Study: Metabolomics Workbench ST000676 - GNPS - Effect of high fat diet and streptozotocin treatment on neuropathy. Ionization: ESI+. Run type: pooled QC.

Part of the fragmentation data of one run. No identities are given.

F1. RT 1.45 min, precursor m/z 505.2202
strong (>30%): 505.223
medium (5-30%): 59.062 364.290 488.209
weak (<5%): 88.116 363.283 364.272 385.149 417.212 437.177 445.164 445.249 488.327 488.350

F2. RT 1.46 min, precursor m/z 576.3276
strong (>30%): 576.330
medium (5-30%): 88.112 279.160 280.170 435.250 455.194 479.408 496.419 516.241 518.312
weak (<5%): 206.087 455.177 479.378 533.229

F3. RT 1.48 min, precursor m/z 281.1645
strong (>30%): 149.021 150.026 151.028
medium (5-30%): 122.032 206.088 207.090 281.162
weak (<5%): 107.084 121.025 123.033 205.083 239.105 263.239 265.015

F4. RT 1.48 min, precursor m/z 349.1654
strong (>30%): 267.161 349.168
medium (5-30%): 289.153 296.912 308.193 313.326 314.926 331.946
weak (<5%): 71.067 291.158 307.134 308.169 331.261 331.296

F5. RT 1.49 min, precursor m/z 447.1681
strong (>30%): 267.161 447.164
medium (5-30%): 327.184 391.101
weak (<5%): 147.116 223.049 259.014 279.119 285.174 335.042 335.172 387.205 387.245 388.248

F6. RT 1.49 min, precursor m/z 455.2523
strong (>30%): 59.062 314.275 438.346 455.257
medium (5-30%): 119.085 228.219 284.178 313.264 313.284 414.270
weak (<5%): 395.156 395.229 420.241 437.299

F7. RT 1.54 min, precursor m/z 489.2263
strong (>30%): 489.228
medium (5-30%): 105.069 369.170 416.217 472.282
weak (<5%): 59.063 119.049 119.084 229.085 249.112 293.102 301.137 341.129 383.147

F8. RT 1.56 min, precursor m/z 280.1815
strong (>30%): 149.023 150.026
medium (5-30%): 205.086 206.089
weak (<5%): 93.034 121.027 122.031

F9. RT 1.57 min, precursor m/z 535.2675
strong (>30%): 535.273
medium (5-30%): 59.063
weak (<5%): 363.183 435.169 475.321 476.213 476.233 477.211 490.223 533.571

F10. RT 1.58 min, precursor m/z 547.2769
strong (>30%): 547.275
medium (5-30%): 59.062 530.375
weak (<5%): 119.084 133.069 133.086 184.072 185.077 292.233 403.230 413.191 450.389 467.413 529.339

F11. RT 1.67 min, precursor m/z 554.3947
strong (>30%): 496.336
medium (5-30%): 184.070 413.304 478.327 554.398
weak (<5%): 104.107 313.274 457.204 518.255

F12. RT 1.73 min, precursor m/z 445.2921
strong (>30%): 389.127 445.289
medium (5-30%): 59.063 85.029 223.050 271.205 279.111 333.060 335.174
weak (<5%): 86.032 145.048 215.143 257.038 368.287

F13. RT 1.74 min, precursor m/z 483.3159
strong (>30%): 342.273
medium (5-30%): 340.297 341.270 341.299 441.178
weak (<5%): 235.014 283.280 311.320 339.291 363.182 367.068 423.129 448.353 466.368

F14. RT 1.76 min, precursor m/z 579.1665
strong (>30%): 301.140 579.168
medium (5-30%): 458.204 519.256 549.154
weak (<5%): 88.112 102.128 103.087 117.011 435.179 457.192 457.211 477.222 518.254

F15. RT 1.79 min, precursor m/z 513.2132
strong (>30%): 457.151 513.212
medium (5-30%): 250.984
weak (<5%): 133.086 327.203 328.204 393.178 496.388

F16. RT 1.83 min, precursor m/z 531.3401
strong (>30%): 390.307
medium (5-30%): 389.306 475.126 488.245 513.320
weak (<5%): 81.073 93.072 119.084 120.969 164.007 359.316 368.286 442.238 474.137

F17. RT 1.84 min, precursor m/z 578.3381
strong (>30%): 457.202 518.252 578.334
medium (5-30%): 88.113 435.168
weak (<5%): 102.129 229.000 282.288 321.212 475.209 491.234 517.155 517.208 533.290

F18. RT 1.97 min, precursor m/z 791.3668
strong (>30%): 457.151 513.212 791.365
medium (5-30%): 282.280 283.281 300.288 301.292 435.168 606.553
weak (<5%): 228.998 301.138 436.169 492.238 605.550

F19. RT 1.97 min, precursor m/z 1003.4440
strong (>30%): 457.149 513.212 1003.437
weak (<5%): 524.269

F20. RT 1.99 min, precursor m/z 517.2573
strong (>30%): 517.261
medium (5-30%): 119.084 164.955 458.298
weak (<5%): 105.069 133.065 307.115 383.167 383.200 397.158 399.084 415.099 415.184 458.272

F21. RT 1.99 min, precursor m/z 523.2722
strong (>30%): 184.072 523.269
medium (5-30%): 59.063 104.107 185.075 488.120 505.334 505.359 506.263
weak (<5%): 183.041 229.003 340.292 521.685 521.741

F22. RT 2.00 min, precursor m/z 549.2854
strong (>30%): 549.289
medium (5-30%): 59.063 532.277
weak (<5%): 119.085 120.089 133.066 263.130 398.203 435.169 489.217 490.240 493.227 531.272 547.528

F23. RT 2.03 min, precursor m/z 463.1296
strong (>30%): 207.031 223.064 281.054 297.081 355.070
medium (5-30%): 149.043 267.005 341.023 342.011 371.104 445.132 463.129
weak (<5%): 265.013 341.006

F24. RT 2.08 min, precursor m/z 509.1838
strong (>30%): 368.288 509.178
medium (5-30%): 223.052 367.285 453.122 492.224
weak (<5%): 88.111 215.140 321.028 335.173 380.099 397.054 397.073 436.168

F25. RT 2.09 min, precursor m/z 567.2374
strong (>30%): 567.238
medium (5-30%): 59.062 526.251
weak (<5%): 466.203 549.357

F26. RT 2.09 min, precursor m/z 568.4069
strong (>30%): 510.355
medium (5-30%): 184.073 492.343 568.406
weak (<5%): 104.108

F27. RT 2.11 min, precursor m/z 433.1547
strong (>30%): 377.090 433.154
medium (5-30%): 321.029
weak (<5%): 119.085 147.021 147.115 215.140 223.050 244.996 271.206 279.117 318.196 335.175 416.216

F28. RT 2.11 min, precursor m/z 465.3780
strong (>30%): 293.300 311.314 447.306
medium (5-30%): 283.053 292.300 299.083 310.312 391.278
weak (<5%): 207.030 223.061 225.063 357.071 373.101 448.337

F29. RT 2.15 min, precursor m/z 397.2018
strong (>30%): 119.086 397.200
medium (5-30%): 135.083 263.126 380.286
weak (<5%): 91.056 133.063 171.117 196.131 270.235 287.241 288.237 296.206 352.317

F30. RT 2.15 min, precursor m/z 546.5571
strong (>30%): 59.063 443.249 486.291 487.235 487.269 487.285 488.244
medium (5-30%): 235.120 291.234 395.171 443.223 529.231 529.379 531.274

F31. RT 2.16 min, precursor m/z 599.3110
strong (>30%): 531.269 599.312
medium (5-30%): 69.047 111.090 119.084 219.172 470.234 526.286
weak (<5%): 133.065 263.126 397.199 411.176 539.224 564.352

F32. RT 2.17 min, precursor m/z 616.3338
strong (>30%): 616.341
medium (5-30%): 86.072
weak (<5%): 86.095 119.092 213.115 405.224 475.271 534.351 555.251 556.243 599.316 614.353 614.391

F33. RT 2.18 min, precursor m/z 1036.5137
strong (>30%): 531.275 548.302 1036.511
medium (5-30%): 397.200
weak (<5%): 119.085 263.127 307.119 411.180 489.213 506.361 547.268

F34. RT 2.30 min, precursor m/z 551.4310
strong (>30%): 295.195 534.286 551.433
medium (5-30%): 119.085 120.087 309.128 464.310 493.347
weak (<5%): 134.068 237.166 238.167 414.204 435.171 510.223

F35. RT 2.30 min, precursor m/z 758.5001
strong (>30%): 441.207 502.261
weak (<5%): 184.071 231.192 281.048 459.207 604.531 638.433 741.577 756.173

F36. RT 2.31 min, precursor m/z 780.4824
strong (>30%): 719.434 780.483
medium (5-30%): 440.186 524.240 605.543
weak (<5%): 502.244 524.265 605.565 607.516 679.355 679.389 720.422 720.461 763.407

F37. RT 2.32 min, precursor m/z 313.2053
strong (>30%): 91.054 149.022 295.193
medium (5-30%): 205.086
weak (<5%): 59.063 121.029 170.114 239.068 245.222 281.245 294.259 296.198 296.221 296.269

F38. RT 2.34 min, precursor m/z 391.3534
strong (>30%): 149.022
medium (5-30%): 59.063 167.033 279.159 391.354
weak (<5%): 57.072 71.087 113.131 121.025 261.149

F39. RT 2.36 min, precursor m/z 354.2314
strong (>30%): 295.194 354.236
medium (5-30%): 87.042 88.113 103.074 295.266 298.128 337.231 337.281 337.298 337.350
weak (<5%): 175.131 336.210 337.258

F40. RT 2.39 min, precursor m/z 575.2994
strong (>30%): 279.161 280.161 575.306
medium (5-30%): 149.022 150.025 205.084 206.091 531.273
weak (<5%): 59.062 111.091 296.191 297.128 411.175 473.033

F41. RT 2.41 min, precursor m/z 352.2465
strong (>30%): 74.096 335.295 352.251
medium (5-30%): 59.063 279.086 317.287
weak (<5%): 81.069 88.111 95.083 133.102 137.134 141.129 149.127 335.249

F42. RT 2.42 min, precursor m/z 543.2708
strong (>30%): 543.276
medium (5-30%): 59.063 89.061 133.084 134.090 327.204 328.190 329.201 330.208 487.218 526.439
weak (<5%): 330.226 417.197 483.186

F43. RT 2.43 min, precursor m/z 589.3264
strong (>30%): 589.328
medium (5-30%): 59.062
weak (<5%): 311.256 459.303 531.282

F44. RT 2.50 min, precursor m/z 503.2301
strong (>30%): 321.030 377.090 433.150 503.235
medium (5-30%): 147.022
weak (<5%): 88.111 241.062 254.981 301.138 371.236 420.173 433.181 447.159 447.187

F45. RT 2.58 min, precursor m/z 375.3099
strong (>30%): 357.297
medium (5-30%): 97.081 239.226 315.225
weak (<5%): 57.074 67.059 71.093 88.115 95.090 98.976 119.073 137.082 151.145 256.964

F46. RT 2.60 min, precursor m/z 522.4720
strong (>30%): 88.113 522.471
medium (5-30%): 184.073 322.027 343.325 379.098 435.161 449.131 449.154 504.322 504.355 505.224
weak (<5%): 104.104 434.165

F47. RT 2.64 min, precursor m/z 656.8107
strong (>30%): 583.251 637.306 639.313
medium (5-30%): 527.186 581.243 582.242 638.312 640.313 654.332 656.809
weak (<5%): 337.024 525.181 526.185 584.251

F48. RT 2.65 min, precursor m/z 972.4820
strong (>30%): 637.306 654.332 972.482
medium (5-30%): 581.242 638.311
weak (<5%): 525.180 655.329

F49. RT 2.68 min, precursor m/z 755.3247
strong (>30%): 119.027 637.305 755.332
medium (5-30%): 118.122 581.239 654.330 659.285 737.277 738.381 738.409
weak (<5%): 118.087 119.125 638.310 660.285

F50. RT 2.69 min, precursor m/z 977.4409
strong (>30%): 659.286 977.437
medium (5-30%): 660.291
weak (<5%): 637.300 638.312 639.310 659.791

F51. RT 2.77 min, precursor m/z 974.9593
strong (>30%): 637.306 659.285 974.956
medium (5-30%): 581.248 638.308 654.326 966.437
weak (<5%): 655.353 915.086 915.162 915.270 915.391 944.868 966.475

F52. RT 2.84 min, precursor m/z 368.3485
strong (>30%): 309.278 368.350
medium (5-30%): 88.113 89.116
weak (<5%): 90.117 101.058 266.977 302.145 309.209 323.314 326.311 333.272 351.242 351.294

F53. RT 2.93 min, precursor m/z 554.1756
strong (>30%): 355.070 371.101 554.176
medium (5-30%): 207.031 223.063 266.998 281.050 297.083 519.140 537.147
weak (<5%): 73.048 341.018 429.090 445.119

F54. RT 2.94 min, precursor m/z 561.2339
strong (>30%): 561.235
weak (<5%): 501.287 502.301

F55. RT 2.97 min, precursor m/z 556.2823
strong (>30%): 357.069 371.101 373.101 539.257
medium (5-30%): 159.081 223.062 225.062 268.996 281.050 283.049 355.068 356.072 372.101 539.150

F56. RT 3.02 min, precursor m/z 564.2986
strong (>30%): 443.219 504.275 564.297
medium (5-30%): 309.276 461.235
weak (<5%): 161.964 236.010 285.156 367.280 443.255 503.199 504.202 505.287 547.421

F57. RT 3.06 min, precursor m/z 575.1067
strong (>30%): 575.108
medium (5-30%): 149.021 205.087 206.087 279.156 280.161
weak (<5%): 59.064 205.101 297.179 419.301 433.143 433.159 464.000 540.084

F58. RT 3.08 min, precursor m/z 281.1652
strong (>30%): 149.023 150.026 151.027
medium (5-30%): 206.088 207.091 281.164
weak (<5%): 93.033 121.026 122.031 123.033 151.055 205.084 248.991 265.027

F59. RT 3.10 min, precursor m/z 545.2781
strong (>30%): 435.166 545.280
medium (5-30%): 183.040 229.001 379.107
weak (<5%): 119.084 165.029

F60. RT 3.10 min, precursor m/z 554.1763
strong (>30%): 355.069 371.102
medium (5-30%): 207.031 223.063 266.999 281.051 420.184 519.137 537.154 554.176
weak (<5%): 297.083 419.185 445.131 537.132
